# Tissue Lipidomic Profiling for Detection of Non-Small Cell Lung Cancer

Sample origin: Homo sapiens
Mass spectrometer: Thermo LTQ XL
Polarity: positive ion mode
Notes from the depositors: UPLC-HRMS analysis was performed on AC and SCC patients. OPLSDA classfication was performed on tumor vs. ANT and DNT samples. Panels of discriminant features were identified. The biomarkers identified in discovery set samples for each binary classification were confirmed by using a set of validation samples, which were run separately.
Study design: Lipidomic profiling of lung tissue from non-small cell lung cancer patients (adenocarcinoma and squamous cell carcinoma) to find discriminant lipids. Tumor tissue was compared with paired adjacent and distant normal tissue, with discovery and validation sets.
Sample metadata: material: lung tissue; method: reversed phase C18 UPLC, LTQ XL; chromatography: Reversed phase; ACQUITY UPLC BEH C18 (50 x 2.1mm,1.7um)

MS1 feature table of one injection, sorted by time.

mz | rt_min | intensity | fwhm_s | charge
102.127 | 0.14 | 3.7e5 | 15 | -
151.096 | 0.33 | 8.3e5 | 34 | -
132.101 | 0.52 | 6.3e5 | 15 | -
144.102 | 0.52 | 2.8e5 | 22 | -
104.106 | 0.58 | 5.1e7 | 15 | -
137.045 | 0.58 | 1.2e6 | 15 | -
158.964 | 0.58 | 8.5e5 | 19 | -
203.150 | 0.58 | 7.1e5 | 11 | -
102.127 | 0.58 | 7.1e5 | 34 | -
126.022 | 0.58 | 6.8e5 | 11 | -
147.076 | 0.58 | 6.5e5 | 15 | -
148.004 | 0.58 | 3.9e5 | 11 | -
182.081 | 0.58 | 2.5e5 | 11 | -
425.137 | 0.64 | 4.7e6 | 11 | -
166.086 | 0.64 | 1.1e6 | 15 | -
148.060 | 0.64 | 7.1e5 | 18 | -
122.924 | 0.64 | 4.8e5 | 11 | -
275.212 | 0.64 | 2.6e5 | 22 | -
150.058 | 0.64 | 2.4e5 | 15 | -
453.168 | 0.70 | 1.4e7 | 11 | 1
432.239 | 0.70 | 1.0e7 | 11 | 1
318.300 | 0.70 | 5.9e6 | 11 | 1
118.086 | 0.70 | 2.4e6 | 22 | 1
415.212 | 0.70 | 1.7e6 | 11 | 1
362.327 | 0.70 | 1.5e6 | 11 | 1
437.193 | 0.70 | 7.8e5 | 11 | -
246.243 | 0.70 | 3.2e5 | 11 | -
175.119 | 0.70 | 3.2e5 | 36 | -
274.275 | 0.76 | 2.8e7 | 15 | 1
288.290 | 0.76 | 7.3e6 | 15 | 1
188.176 | 0.76 | 3.1e6 | 22 | 1
112.086 | 0.76 | 9.7e5 | 11 | 1
244.264 | 0.76 | 8.3e5 | 11 | -
460.269 | 0.76 | 7.0e5 | 15 | 1
147.113 | 0.76 | 3.0e5 | 33 | -
526.290 | 0.76 | 2.9e5 | 15 | 1
385.359 | 0.76 | 2.6e5 | 11 | -
302.306 | 0.82 | 4.3e6 | 11 | 1
620.437 | 0.82 | 1.6e6 | 11 | -
664.463 | 0.82 | 1.4e6 | 11 | 1
346.332 | 0.82 | 1.4e6 | 11 | -
304.285 | 0.82 | 9.7e5 | 15 | -
334.214 | 0.82 | 9.2e5 | 11 | -
272.259 | 0.82 | 8.1e5 | 15 | -
126.102 | 0.82 | 2.6e5 | 18 | -
729.417 | 0.82 | 2.6e5 | 22 | -
316.321 | 0.88 | 5.3e6 | 14 | 1
296.259 | 0.88 | 1.7e6 | 14 | -
272.295 | 0.88 | 8.5e5 | 14 | 1
336.230 | 0.88 | 6.6e5 | 14 | 1
280.264 | 0.88 | 6.1e5 | 14 | -
318.240 | 0.88 | 2.8e5 | 11 | -
279.159 | 0.88 | 2.7e5 | 14 | 1
320.256 | 0.88 | 2.4e5 | 14 | -
300.290 | 0.94 | 5.0e6 | 11 | 1
330.337 | 0.94 | 2.7e6 | 11 | -
298.274 | 0.94 | 1.3e6 | 14 | 1
332.316 | 0.94 | 5.1e5 | 14 | -
343.332 | 0.94 | 4.0e5 | 11 | -
400.377 | 0.94 | 3.0e5 | 18 | -
398.326 | 0.94 | 2.6e5 | 11 | -
426.358 | 1.00 | 2.1e6 | 11 | 1
336.326 | 1.00 | 3.4e5 | 11 | -
496.340 | 1.06 | 3.1e7 | 15 | 1
522.355 | 1.06 | 3.8e6 | 11 | 1
352.321 | 1.06 | 1.3e6 | 15 | 1
518.321 | 1.06 | 8.9e5 | 18 | -
374.303 | 1.06 | 2.4e5 | 11 | -
454.293 | 1.12 | 3.1e6 | 15 | -
480.309 | 1.12 | 1.6e6 | 11 | -
280.264 | 1.18 | 3.8e6 | 15 | 1
601.335 | 1.18 | 1.2e6 | 11 | 1
618.361 | 1.18 | 1.1e6 | 11 | -
358.368 | 1.18 | 8.6e5 | 18 | -
583.323 | 1.18 | 8.0e5 | 11 | -
297.290 | 1.18 | 7.6e5 | 22 | -
151.096 | 1.18 | 6.7e5 | 22 | -
510.355 | 1.18 | 5.5e5 | 11 | -
428.374 | 1.25 | 7.2e6 | 11 | 1
438.298 | 1.25 | 2.9e6 | 15 | -
408.293 | 1.25 | 1.6e6 | 11 | 1
526.313 | 1.25 | 1.3e6 | 15 | 1
354.337 | 1.25 | 1.3e6 | 15 | 1
482.360 | 1.25 | 9.9e5 | 15 | 1
168.123 | 1.25 | 9.3e5 | 51 | -
454.389 | 1.25 | 8.0e5 | 11 | 1
464.313 | 1.25 | 7.6e5 | 11 | 1
508.375 | 1.25 | 5.3e5 | 11 | 1
300.290 | 1.31 | 1.7e6 | 15 | 1
151.096 | 1.31 | 8.2e5 | 48 | -
480.404 | 1.31 | 3.8e5 | 11 | 1
537.535 | 1.37 | 1.6e6 | 11 | -
256.264 | 1.37 | 8.8e5 | 11 | 1
326.305 | 1.37 | 4.4e5 | 11 | 1
227.212 | 1.37 | 3.0e5 | 15 | -
524.371 | 1.43 | 1.8e7 | 15 | 1
563.551 | 1.43 | 1.5e7 | 18 | 1
282.279 | 1.43 | 9.8e6 | 18 | 1
228.196 | 1.43 | 5.0e6 | 18 | 1
408.309 | 1.43 | 2.7e6 | 22 | 1
299.306 | 1.43 | 1.7e6 | 18 | 1
304.261 | 1.43 | 6.3e5 | 11 | -
424.282 | 1.43 | 6.0e5 | 18 | 1
1005.688 | 1.43 | 5.5e5 | 11 | 1
482.324 | 1.49 | 1.1e7 | 15 | 1
244.191 | 1.49 | 3.5e6 | 22 | 1
963.642 | 1.49 | 8.9e5 | 11 | -
386.326 | 1.49 | 8.9e5 | 18 | 1
667.598 | 1.49 | 6.4e5 | 15 | 1
344.261 | 1.49 | 3.7e5 | 15 | -
173.132 | 1.49 | 2.5e5 | 18 | 1
431.384 | 1.61 | 4.0e5 | 18 | 1
508.375 | 1.61 | 2.9e5 | 15 | -
466.329 | 1.73 | 4.9e6 | 15 | 1
510.391 | 1.73 | 9.6e5 | 15 | 1
558.437 | 1.73 | 8.6e5 | 15 | 1
456.405 | 1.79 | 1.7e6 | 15 | 1
482.420 | 1.79 | 5.8e5 | 15 | 1
102.127 | 1.79 | 3.0e5 | 39 | -
168.123 | 1.86 | 1.0e6 | 39 | -
151.096 | 1.86 | 8.5e5 | 29 | -
468.344 | 1.86 | 2.6e5 | 15 | 1
328.321 | 1.92 | 9.7e5 | 15 | 1
102.127 | 1.92 | 3.1e5 | 27 | -
593.598 | 2.04 | 4.1e6 | 14 | 1
310.310 | 2.04 | 2.9e6 | 19 | 1
567.582 | 2.04 | 1.9e6 | 12 | 1
284.295 | 2.04 | 1.6e6 | 18 | 1
619.614 | 2.13 | 3.7e6 | 19 | 1
552.402 | 2.13 | 6.0e5 | 19 | 1
327.337 | 2.13 | 4.8e5 | 19 | 1
391.284 | 2.13 | 4.3e5 | 24 | 1
456.440 | 2.13 | 2.4e5 | 15 | 1
336.326 | 2.21 | 9.4e5 | 15 | 1
645.629 | 2.21 | 8.7e5 | 15 | 1
102.127 | 2.47 | 3.2e5 | 41 | -
151.096 | 2.56 | 8.8e5 | 54 | -
431.178 | 2.56 | 2.7e5 | 16 | 1
494.360 | 2.73 | 2.4e5 | 16 | 1
510.451 | 2.81 | 3.1e5 | 16 | 1
102.127 | 2.90 | 3.7e5 | 39 | 1
484.435 | 2.90 | 2.5e5 | 21 | 1
429.405 | 3.07 | 3.5e5 | 49 | 1
168.123 | 3.11 | 1.0e6 | 53 | -
151.096 | 3.19 | 7.1e5 | 12 | -
675.677 | 3.27 | 2.3e7 | 14 | 1
338.342 | 3.27 | 9.7e6 | 14 | 1
355.368 | 3.27 | 1.5e6 | 14 | 1
649.661 | 3.27 | 9.1e5 | 14 | 1
102.127 | 3.42 | 2.7e5 | 9 | -
168.123 | 3.46 | 1.0e6 | 16 | -
151.096 | 3.46 | 8.3e5 | 21 | -
642.436 | 3.57 | 2.4e5 | 9 | 1
151.096 | 3.69 | 8.5e5 | 19 | -
102.127 | 3.73 | 3.6e5 | 28 | -
168.123 | 3.81 | 1.0e6 | 31 | -
102.127 | 3.93 | 3.8e5 | 14 | 1
650.476 | 4.01 | 2.9e5 | 14 | 1
168.123 | 4.05 | 1.0e6 | 26 | 1
151.096 | 4.09 | 8.9e5 | 33 | -
592.470 | 4.13 | 5.6e5 | 16 | 1
836.545 | 4.17 | 4.4e5 | 19 | 1
102.127 | 4.17 | 3.7e5 | 7 | -
566.454 | 4.17 | 3.4e5 | 16 | 1
102.127 | 4.21 | 3.8e5 | 33 | -
670.468 | 4.28 | 8.0e5 | 12 | 1
698.500 | 4.28 | 5.6e5 | 12 | 1
538.482 | 4.28 | 2.6e5 | 12 | 1
512.467 | 4.36 | 5.3e5 | 14 | 1
429.373 | 4.44 | 8.0e5 | 12 | 1
151.096 | 4.48 | 8.3e5 | 9 | -
812.545 | 4.48 | 6.3e5 | 14 | 1
752.523 | 4.56 | 3.0e5 | 16 | 1
702.507 | 4.56 | 2.6e5 | 14 | 1
151.096 | 4.60 | 8.3e5 | 16 | -
429.405 | 4.60 | 6.8e5 | 96 | 1
384.347 | 4.64 | 9.6e5 | 129 | 1
828.555 | 4.64 | 4.5e5 | 12 | 1
788.545 | 4.67 | 1.0e6 | 14 | 1
731.739 | 4.67 | 3.5e5 | 7 | 1
924.561 | 4.71 | 5.2e5 | 12 | 1
705.723 | 4.71 | 4.6e5 | 9 | 1
366.373 | 4.71 | 3.4e5 | 9 | 1
719.570 | 4.71 | 2.5e5 | 14 | 1
391.284 | 4.71 | 2.4e5 | 126 | 1
512.503 | 4.79 | 2.3e6 | 14 | 1
608.465 | 4.83 | 4.4e5 | 12 | 1
804.555 | 4.91 | 1.7e6 | 35 | 1
151.096 | 4.91 | 7.8e5 | 32 | -
102.127 | 4.91 | 3.2e5 | 14 | -
670.468 | 4.94 | 2.8e5 | 9 | 1
900.561 | 4.98 | 6.2e5 | 12 | 1
729.526 | 4.98 | 4.9e5 | 14 | -
516.425 | 5.02 | 7.0e5 | 9 | 1
544.457 | 5.02 | 4.3e5 | 9 | 1
717.554 | 5.02 | 3.0e5 | 9 | 1
778.539 | 5.06 | 6.2e5 | 14 | 1
838.561 | 5.10 | 9.0e5 | 14 | 1
854.571 | 5.14 | 2.5e6 | 11 | 1
102.127 | 5.14 | 3.0e5 | 14 | -
876.560 | 5.21 | 3.6e5 | 9 | 1
675.545 | 5.25 | 8.2e6 | 14 | 1
678.508 | 5.29 | 7.0e6 | 14 | 1
151.096 | 5.29 | 6.9e5 | 14 | -
168.123 | 5.33 | 8.7e5 | 11 | -
1210.815 | 5.33 | 8.3e5 | 11 | 1
840.573 | 5.37 | 2.6e5 | 20 | 1
701.561 | 5.44 | 1.2e7 | 14 | 1
754.539 | 5.44 | 9.2e6 | 13 | 1
728.523 | 5.44 | 6.7e6 | 14 | 1
814.560 | 5.44 | 8.8e5 | 11 | 1
788.544 | 5.48 | 7.3e5 | 11 | 1
830.571 | 5.52 | 1.1e7 | 13 | 1
764.543 | 5.52 | 2.9e5 | 20 | 1
704.524 | 5.55 | 8.1e6 | 20 | 1
594.486 | 5.55 | 7.9e5 | 13 | 1
900.562 | 5.59 | 2.5e6 | 11 | 1
856.585 | 5.59 | 1.2e6 | 20 | 1
698.500 | 5.59 | 3.8e5 | 9 | 1
790.561 | 5.66 | 2.7e6 | 11 | 1
774.565 | 5.66 | 3.9e5 | 9 | 1
742.537 | 5.66 | 2.7e5 | 13 | 1
1153.720 | 5.70 | 5.3e5 | 9 | 1
102.127 | 5.74 | 3.5e5 | 34 | -
540.498 | 5.74 | 2.6e5 | 11 | 1
806.571 | 5.85 | 7.6e7 | 13 | 1
788.523 | 5.85 | 4.7e5 | 11 | 1
428.388 | 5.85 | 2.6e5 | 11 | 1
730.540 | 5.89 | 2.6e7 | 24 | 1
832.585 | 5.89 | 2.6e6 | 11 | 1
738.506 | 5.89 | 2.8e5 | 11 | 1
716.523 | 5.89 | 2.7e5 | 11 | 1
780.556 | 5.96 | 2.9e7 | 13 | 1
876.560 | 6.00 | 1.5e6 | 11 | 1
689.560 | 6.04 | 7.1e6 | 11 | 1
692.523 | 6.04 | 2.8e6 | 11 | 1
102.127 | 6.11 | 3.8e5 | 27 | 1
782.571 | 6.15 | 5.5e7 | 20 | 1
902.576 | 6.15 | 1.6e6 | 16 | 1
168.123 | 6.15 | 9.0e5 | 56 | -
429.404 | 6.22 | 2.5e5 | 20 | 1
832.586 | 6.26 | 6.3e6 | 16 | 1
768.556 | 6.26 | 3.1e6 | 11 | 1
764.523 | 6.26 | 9.7e5 | 20 | 1
536.165 | 6.26 | 5.7e5 | 11 | 1
852.561 | 6.33 | 4.9e6 | 13 | 1
788.542 | 6.33 | 4.3e5 | 9 | 1
718.539 | 6.37 | 3.2e6 | 16 | 1
794.569 | 6.37 | 1.2e6 | 13 | 1
738.508 | 6.37 | 5.2e5 | 11 | 1
878.577 | 6.41 | 5.9e6 | 13 | 1
719.570 | 6.41 | 4.4e6 | 13 | 1
814.558 | 6.41 | 5.4e5 | 13 | 1
1194.820 | 6.44 | 3.8e6 | 9 | 1
760.512 | 6.44 | 7.0e5 | 13 | 1
544.456 | 6.44 | 3.1e5 | 11 | 1
756.555 | 6.48 | 3.9e7 | 16 | 1
540.534 | 6.48 | 1.3e6 | 11 | 1
445.367 | 6.48 | 7.9e5 | 11 | 1
429.372 | 6.48 | 5.7e5 | 11 | 1
790.574 | 6.52 | 5.5e5 | 11 | 1
842.589 | 6.52 | 3.3e5 | 13 | 1
744.556 | 6.55 | 6.1e6 | 16 | 1
786.528 | 6.55 | 4.3e5 | 13 | 1
732.545 | 6.55 | 4.3e5 | 16 | 1
740.523 | 6.59 | 8.6e5 | 13 | 1
806.571 | 6.63 | 4.1e7 | 13 | 1
764.545 | 6.63 | 1.7e6 | 11 | 1
832.586 | 6.70 | 8.8e6 | 13 | 1
858.602 | 6.70 | 6.3e6 | 13 | 1
770.570 | 6.70 | 1.9e6 | 16 | 1
792.591 | 6.74 | 2.4e6 | 11 | 1
790.561 | 6.74 | 2.0e6 | 13 | 1
510.487 | 6.78 | 1.2e6 | 9 | 1
151.096 | 6.81 | 6.6e5 | 22 | -
750.564 | 6.85 | 1.3e6 | 9 | 1
706.510 | 6.89 | 2.4e5 | 16 | 1
706.539 | 6.92 | 5.7e7 | 16 | 1
1412.072 | 6.92 | 4.4e6 | 11 | 1
156.570 | 6.92 | 2.7e5 | 11 | -
703.535 | 6.92 | 2.3e5 | 13 | 1
703.577 | 6.96 | 7.4e7 | 15 | 1
1409.109 | 6.96 | 5.3e6 | 11 | 1
1406.144 | 6.96 | 1.8e6 | 11 | 1
792.573 | 6.96 | 2.7e5 | 18 | 1
536.503 | 7.00 | 4.0e5 | 11 | 1
703.611 | 7.00 | 3.9e5 | 15 | 1
703.548 | 7.00 | 3.9e5 | 18 | 1
776.579 | 7.00 | 2.7e5 | 13 | 1
834.600 | 7.04 | 1.2e6 | 11 | -
1438.085 | 7.04 | 1.1e6 | 9 | 1
1435.120 | 7.04 | 8.1e5 | 9 | 1
703.602 | 7.04 | 3.1e5 | 20 | 1
1488.101 | 7.07 | 1.6e6 | 11 | 1
764.524 | 7.07 | 1.2e6 | 13 | 1
1485.137 | 7.07 | 1.1e6 | 11 | 1
748.526 | 7.07 | 2.4e5 | 13 | 1
782.518 | 7.11 | 3.5e5 | 15 | 1
782.636 | 7.11 | 3.3e5 | 15 | 1
782.571 | 7.15 | 1.2e8 | 18 | 1
173.796 | 7.15 | 4.5e5 | 9 | -
782.537 | 7.18 | 6.5e5 | 20 | 1
729.591 | 7.18 | 5.7e5 | 13 | 1
783.602 | 7.18 | 3.2e5 | 22 | 1
782.627 | 7.18 | 2.8e5 | 18 | 1
790.536 | 7.22 | 3.5e5 | 15 | 1
808.586 | 7.26 | 4.7e7 | 15 | 1
732.585 | 7.26 | 4.0e5 | 15 | 1
732.556 | 7.29 | 7.8e7 | 18 | 1
808.561 | 7.29 | 2.4e5 | 15 | 1
1464.102 | 7.33 | 2.7e6 | 11 | 1
790.573 | 7.33 | 1.1e6 | 9 | 1
904.589 | 7.33 | 2.8e5 | 11 | 1
928.589 | 7.37 | 3.3e5 | 9 | 1
1490.118 | 7.40 | 3.9e6 | 11 | 1
834.601 | 7.44 | 3.5e6 | 13 | 1
758.571 | 7.48 | 1.6e8 | 22 | 1
168.462 | 7.48 | 9.8e5 | 7 | -
168.574 | 7.48 | 8.9e5 | 11 | -
836.542 | 7.51 | 1.2e6 | 13 | 1
758.543 | 7.51 | 1.0e6 | 15 | 1
758.617 | 7.51 | 7.0e5 | 22 | 1
758.517 | 7.51 | 5.3e5 | 18 | 1
759.598 | 7.51 | 4.9e5 | 22 | 1
759.539 | 7.51 | 4.5e5 | 20 | 1
168.685 | 7.51 | 3.3e5 | 11 | -
759.619 | 7.51 | 3.3e5 | 24 | 1
758.605 | 7.55 | 7.3e5 | 29 | 1
758.625 | 7.55 | 3.3e5 | 26 | 1
758.528 | 7.59 | 5.0e5 | 20 | 1
758.632 | 7.59 | 4.0e5 | 22 | 1
784.586 | 7.62 | 6.9e7 | 18 | 1
700.572 | 7.62 | 4.7e5 | 11 | 1
171.353 | 7.62 | 3.6e5 | 11 | -
171.464 | 7.62 | 3.0e5 | 9 | -
784.551 | 7.66 | 4.1e5 | 15 | 1
740.525 | 7.70 | 6.8e6 | 13 | 1
1498.083 | 7.70 | 5.4e5 | 13 | 1
854.576 | 7.73 | 2.9e6 | 9 | 1
705.592 | 7.81 | 8.7e6 | 18 | 1
818.605 | 7.81 | 1.5e6 | 13 | 1
100.512 | 7.81 | 7.2e5 | 9 | -
904.593 | 7.85 | 1.2e7 | 15 | 1
766.542 | 7.85 | 6.0e6 | 15 | 1
100.623 | 7.85 | 3.5e5 | 15 | -
880.591 | 7.88 | 1.1e6 | 15 | -
796.583 | 7.88 | 4.9e5 | 18 | -
690.543 | 7.88 | 3.4e5 | 13 | 1
860.615 | 7.92 | 3.8e5 | 11 | 1
766.574 | 7.99 | 2.5e7 | 16 | 1
762.528 | 7.99 | 5.7e5 | 17 | 1
748.530 | 8.03 | 4.7e6 | 12 | 1
720.555 | 8.03 | 1.9e7 | 15 | 1
610.184 | 8.06 | 1.6e6 | 9 | 1
784.547 | 8.06 | 3.3e5 | 18 | -
784.616 | 8.08 | 3.7e5 | 41 | -
812.544 | 8.09 | 6.2e6 | 16 | 1
792.590 | 8.10 | 5.6e6 | 15 | 1
717.591 | 8.10 | 2.7e6 | 13 | 1
838.559 | 8.10 | 1.2e6 | 12 | 1
716.524 | 8.12 | 4.7e6 | 11 | 1
774.544 | 8.12 | 7.2e5 | 11 | 1
810.601 | 8.16 | 2.0e7 | 15 | 1
746.571 | 8.19 | 1.3e7 | 17 | 1
692.559 | 8.21 | 9.6e5 | 10 | 1
796.586 | 8.23 | 9.0e6 | 10 | 1
742.540 | 8.23 | 7.2e6 | 11 | 1
822.599 | 8.23 | 4.2e5 | 10 | 1
816.572 | 8.23 | 2.6e5 | 11 | 1
716.559 | 8.25 | 1.2e6 | 10 | 1
151.096 | 8.26 | 6.0e5 | 24 | -
880.593 | 8.29 | 5.7e6 | 16 | 1
886.631 | 8.34 | 7.0e5 | 10 | 1
768.569 | 8.35 | 3.1e5 | 13 | -
768.592 | 8.39 | 3.9e7 | 14 | 1
794.569 | 8.39 | 2.4e5 | 15 | 1
794.607 | 8.44 | 4.2e7 | 14 | 1
742.576 | 8.44 | 4.4e6 | 12 | 1
794.636 | 8.47 | 2.7e5 | 17 | 1
788.546 | 8.52 | 6.9e6 | 17 | 1
794.577 | 8.52 | 2.9e5 | 10 | -
151.096 | 8.54 | 5.4e5 | 24 | -
708.512 | 8.55 | 1.4e6 | 10 | 1
680.481 | 8.57 | 9.9e6 | 11 | 1
663.454 | 8.57 | 1.2e6 | 10 | 1
1342.926 | 8.57 | 5.6e5 | 8 | 1
790.550 | 8.57 | 5.0e5 | 15 | 1
718.576 | 8.60 | 2.0e6 | 12 | 1
792.576 | 8.60 | 1.0e6 | 11 | 1
772.587 | 8.61 | 1.1e7 | 13 | 1
798.600 | 8.61 | 4.2e5 | 25 | -
810.602 | 8.68 | 3.3e7 | 17 | 1
834.602 | 8.68 | 1.3e7 | 13 | 1
820.621 | 8.68 | 2.2e6 | 14 | 1
780.590 | 8.74 | 3.9e5 | 17 | 1
724.529 | 8.76 | 3.1e7 | 16 | 1
1448.051 | 8.76 | 2.6e6 | 9 | 1
724.501 | 8.79 | 2.5e5 | 12 | 1
836.615 | 8.82 | 7.6e6 | 19 | 1
1474.065 | 8.82 | 1.4e6 | 11 | 1
